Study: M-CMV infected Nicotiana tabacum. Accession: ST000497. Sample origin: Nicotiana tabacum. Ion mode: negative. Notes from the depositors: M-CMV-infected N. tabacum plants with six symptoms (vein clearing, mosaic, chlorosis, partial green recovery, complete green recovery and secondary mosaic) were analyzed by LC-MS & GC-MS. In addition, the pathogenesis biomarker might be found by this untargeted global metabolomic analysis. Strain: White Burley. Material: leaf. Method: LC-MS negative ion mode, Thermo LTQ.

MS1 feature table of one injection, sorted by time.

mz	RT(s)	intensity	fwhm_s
529.1	191	1.5e3	2
540.9	191	1.5e3	3
305.1	191	1.5e3	4
422.1	191	1.3e3	2
515.0	191	1.2e3	1
278.0	191	1.2e3	2
474.4	191	1.0e3	4
779.9	191	4.6e3	2
485.2	191	3.8e3	3
663.2	191	2.5e3	3
939.4	191	2.4e3	2
381.2	191	1.5e3	2
303.2	191	1.4e3	3
302.1	191	1.2e3	4
645.0	191	1.2e3	2
709.2	191	1.1e3	4
503.4	191	9.9e2	7
411.3	192	2.3e3	2
640.8	192	1.1e3	5
656.4	192	1.0e3	7
226.1	192	8.4e3	2
457.0	192	3.9e3	2
228.2	192	3.4e3	4
725.4	192	1.7e3	3
839.4	192	1.6e3	3
738.3	192	1.1e3	2
300.3	193	7.1e3	2
339.2	193	2.2e3	2
443.3	193	1.3e3	2
504.2	193	2.2e3	3
685.4	193	1.9e3	3
686.4	193	1.8e3	2
659.3	193	1.7e3	3
451.2	193	1.6e3	3
345.3	193	1.2e3	7
236.4	193	1.0e3	3
500.9	194	9.6e3	2
275.2	194	2.8e3	2
684.4	194	2.6e3	3
500.3	194	1.9e3	3
